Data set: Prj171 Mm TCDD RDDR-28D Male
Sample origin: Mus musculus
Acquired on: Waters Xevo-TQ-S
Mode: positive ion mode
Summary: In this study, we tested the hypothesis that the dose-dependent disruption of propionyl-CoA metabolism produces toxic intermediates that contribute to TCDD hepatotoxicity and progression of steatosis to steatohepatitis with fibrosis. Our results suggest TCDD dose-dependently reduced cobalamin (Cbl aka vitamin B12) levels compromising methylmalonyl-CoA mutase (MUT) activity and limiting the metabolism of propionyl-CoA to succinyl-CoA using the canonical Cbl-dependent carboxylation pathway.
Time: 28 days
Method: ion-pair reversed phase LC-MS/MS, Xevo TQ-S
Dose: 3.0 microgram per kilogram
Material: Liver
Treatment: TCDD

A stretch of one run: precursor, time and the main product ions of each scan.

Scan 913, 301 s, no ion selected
mz = 150.1000 rel = 782
mz = 156.1000 rel = 999
mz = 194.0000 rel = 644
mz = 208.0000 rel = 426

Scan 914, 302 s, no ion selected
mz = 150.1000 rel = 819
mz = 156.1000 rel = 999
mz = 194.0000 rel = 868
mz = 208.0000 rel = 713

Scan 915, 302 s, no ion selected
mz = 150.1000 rel = 863
mz = 156.1000 rel = 731
mz = 194.0000 rel = 999
mz = 208.0000 rel = 136

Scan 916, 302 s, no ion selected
mz = 150.1000 rel = 722
mz = 156.1000 rel = 825
mz = 194.0000 rel = 999
mz = 208.0000 rel = 196

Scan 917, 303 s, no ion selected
mz = 150.1000 rel = 999
mz = 156.1000 rel = 732
mz = 194.0000 rel = 889
mz = 208.0000 rel = 297

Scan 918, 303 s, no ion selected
mz = 150.1000 rel = 999
mz = 156.1000 rel = 765
mz = 194.0000 rel = 623
mz = 208.0000 rel = 108

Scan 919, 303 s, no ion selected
mz = 150.1000 rel = 999
mz = 156.1000 rel = 701
mz = 194.0000 rel = 753
mz = 208.0000 rel = 332

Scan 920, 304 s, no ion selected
mz = 150.1000 rel = 981
mz = 156.1000 rel = 840
mz = 194.0000 rel = 999
mz = 208.0000 rel = 115

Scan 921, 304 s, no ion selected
mz = 150.1000 rel = 999
mz = 156.1000 rel = 845
mz = 194.0000 rel = 325
mz = 208.0000 rel = 401

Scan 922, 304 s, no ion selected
mz = 150.1000 rel = 999
mz = 156.1000 rel = 926
mz = 194.0000 rel = 714

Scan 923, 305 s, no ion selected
mz = 150.1000 rel = 999
mz = 156.1000 rel = 610
mz = 194.0000 rel = 500

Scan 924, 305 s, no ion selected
mz = 150.1000 rel = 999
mz = 156.1000 rel = 484
mz = 194.0000 rel = 283
mz = 208.0000 rel = 169
